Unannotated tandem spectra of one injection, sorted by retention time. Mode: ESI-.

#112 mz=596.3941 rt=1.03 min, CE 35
51.0537:78 56.9125:72 61.8899:64 222.1601:81 267.7379:100 386.0177:91 451.2048:97

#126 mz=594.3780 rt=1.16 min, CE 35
70.8921:69 101.0778:99 556.7157:98 589.1082:100

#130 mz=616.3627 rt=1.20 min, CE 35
64.1477:21 81.8405:22 83.5142:21 91.4874:100 95.3650:24 113.3326:22 136.2861:23 148.3518:23 184.8853:25 201.3272:21 243.4291:25 259.6083:23 268.4451:24 271.9683:24 276.7342:25

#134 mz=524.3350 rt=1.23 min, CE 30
78.9575:18 152.9945:100 171.0049:3 437.2676:7 464.3120:3

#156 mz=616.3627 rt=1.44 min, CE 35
85.0264:78 205.9570:98 236.8932:82 248.3055:92 384.2347:93 564.0859:100

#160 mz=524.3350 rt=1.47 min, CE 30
78.9575:17 152.9945:100 171.0051:3 283.2643:2 437.2658:7

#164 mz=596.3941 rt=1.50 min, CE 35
62.2258:20 63.1812:22 81.7327:22 91.4837:100 92.6559:23 112.7384:23 123.5309:24

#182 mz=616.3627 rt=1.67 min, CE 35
99.9204:69 138.9394:72 139.8509:66 283.2630:100 311.8239:82 530.7537:74 539.0374:90

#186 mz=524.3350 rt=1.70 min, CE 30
78.9574:16 152.9945:100 171.0045:3 265.2136:2 437.2679:8

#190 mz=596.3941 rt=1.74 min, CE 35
51.0185:72 52.9475:86 63.9363:76 77.0963:78 78.9573:86 483.4048:100

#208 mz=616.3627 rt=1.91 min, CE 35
50.7649:16 55.4795:17 55.6842:18 61.9863:20 65.1249:17 91.4845:100 99.0824:19 118.7983:19 162.9608:19 176.4808:20 190.5027:20

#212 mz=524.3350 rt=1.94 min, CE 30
78.9534:5 78.9576:20 110.9100:6 116.1190:5 149.8641:6 152.9946:100 437.2658:6

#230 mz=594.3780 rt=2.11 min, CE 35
67.0806:71 105.9678:63 113.0881:69 274.1599:72 435.2767:74 576.4698:100

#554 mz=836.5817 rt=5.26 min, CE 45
63.0734:24 71.0181:29 78.9574:100 96.9674:29 195.0213:31 231.1850:30 241.0111:54 255.2317:35 256.2365:48 433.2566:35 580.0088:37 734.9531:35 766.6730:33

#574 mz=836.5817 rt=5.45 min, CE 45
68.8992:76 78.9571:81 101.9037:88 123.0397:85 168.9687:98 442.9661:100

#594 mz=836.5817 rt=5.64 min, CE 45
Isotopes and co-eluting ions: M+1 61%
60.1726:13 70.3669:13 70.5614:12 81.8345:13 91.4857:100 200.2793:15 243.9085:17 600.8509:15 655.3411:17

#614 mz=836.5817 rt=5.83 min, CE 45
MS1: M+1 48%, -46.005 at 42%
77.9640:66 79.0417:64 90.1210:77 784.7502:100 789.0927:96

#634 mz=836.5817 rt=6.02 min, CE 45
76.7571:21 79.0472:21 91.4821:49 91.4883:100 97.8437:25 99.4584:20 103.6988:24 121.6932:22 161.6431:27 164.3108:20 745.2868:26

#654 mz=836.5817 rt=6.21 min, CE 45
78.9575:100 89.9572:6 96.9682:14 152.9945:90 153.9976:11 154.9981:6 281.2483:23 283.2634:72 284.2671:68 285.2697:24 287.7874:6 297.0110:7 331.2618:8 515.0156:6 533.6282:8 719.6022:8

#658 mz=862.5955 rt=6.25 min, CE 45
87.6650:14 91.4855:100 92.6433:13 245.4335:14 670.0246:18 744.3557:15

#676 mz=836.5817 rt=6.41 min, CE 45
78.9575:100 96.9681:30 134.1617:6 152.9944:55 153.9989:7 222.9997:10 241.0121:39 242.0145:11 255.2329:64 256.2364:45 281.2486:82 282.2505:40 283.2636:30 284.2669:13 809.8726:8

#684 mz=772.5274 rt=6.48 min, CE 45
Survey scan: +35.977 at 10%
67.9515:72 78.9575:78 272.9114:75 281.2494:89 708.4601:100

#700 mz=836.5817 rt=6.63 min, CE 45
78.9575:100 96.9678:18 152.9946:66 223.0005:5 241.0108:14 255.2318:17 256.2349:14 281.2482:29 282.2512:16 283.2641:92 284.2672:8 378.1545:4 413.1050:4 436.0309:5 828.0158:6

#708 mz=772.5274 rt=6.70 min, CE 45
59.0123:65 78.9574:100 102.9092:50 109.0433:55 385.0421:48 668.7535:58 675.9756:61

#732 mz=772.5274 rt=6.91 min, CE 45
56.0828:21 78.9574:100 140.0108:32 248.0509:33 288.9219:26 679.0342:29 689.3392:35

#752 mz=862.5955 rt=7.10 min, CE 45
66.0749:11 78.9576:100 96.9679:37 115.9647:12 152.9944:39 224.0971:12 241.0111:43 279.2325:47 280.2343:23 281.2480:15 283.2639:96 284.2671:48 603.4583:14

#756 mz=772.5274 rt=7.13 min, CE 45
57.9692:64 78.9575:84 102.1314:90 105.8571:89 113.0685:69 114.9259:70 131.1070:80 230.2687:100 279.2323:85 292.0821:83 311.9453:98 520.3170:93

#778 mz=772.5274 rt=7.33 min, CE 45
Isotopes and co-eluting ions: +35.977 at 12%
78.9572:100 109.8707:60 446.0162:74 723.2693:87 769.2149:86

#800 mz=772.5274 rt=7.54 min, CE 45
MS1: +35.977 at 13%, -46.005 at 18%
57.9558:66 88.9429:87 154.8587:86 240.0157:81 278.0238:87 517.1886:100

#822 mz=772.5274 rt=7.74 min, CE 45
55.3312:16 69.8258:17 71.0059:16 91.4873:100 95.3136:19 118.2817:19 129.2012:23 251.4370:20 257.8249:23 319.7672:21 380.4730:23

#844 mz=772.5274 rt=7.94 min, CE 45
78.9575:46 90.8512:15 91.4842:100 228.6754:16 442.0472:16

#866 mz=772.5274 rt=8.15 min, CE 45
72.0316:51 78.9574:100 120.8809:60 152.8741:62 271.9246:79 358.4301:69 597.8445:70 642.2066:69 658.0551:87 760.3712:75

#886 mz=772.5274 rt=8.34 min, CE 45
138.0345:83 152.8289:94 174.8571:87 181.0347:83 247.8295:74 361.8403:100

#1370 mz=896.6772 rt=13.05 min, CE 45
79.9315:79 88.8806:79 138.1108:75 151.0358:73 207.2254:69 552.8954:100 889.9711:97

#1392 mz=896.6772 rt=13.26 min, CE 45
94.1213:77 259.8658:90 394.9989:100 580.6041:90

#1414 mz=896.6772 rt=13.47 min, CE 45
78.9579:69 89.9158:67 92.8789:61 104.9604:59 112.9840:74 185.0502:72 261.2356:81 264.8652:75 468.7790:80 872.9402:100 874.2289:85

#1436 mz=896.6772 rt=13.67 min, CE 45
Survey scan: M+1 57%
78.9573:100 79.9122:65 123.9168:90 152.9590:65 459.3611:89 691.2194:91

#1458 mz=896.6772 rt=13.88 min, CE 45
85.9139:68 104.1319:75 233.2959:87 664.8975:95 695.8250:100 715.2651:97

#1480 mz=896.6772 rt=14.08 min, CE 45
100.8808:82 272.1781:95 308.2279:78 704.9834:100

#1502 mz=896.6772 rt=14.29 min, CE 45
71.7598:18 79.5561:20 91.4832:100 91.4894:46 97.5529:18 210.2056:21 330.7380:21

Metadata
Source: Homo sapiens
Instrument: Thermo LTQ XL
Sample: material: lung tissue; chromatography: Reversed phase; ACQUITY UPLC BEH C18 (50 x 2.1mm,1.7um)
Study: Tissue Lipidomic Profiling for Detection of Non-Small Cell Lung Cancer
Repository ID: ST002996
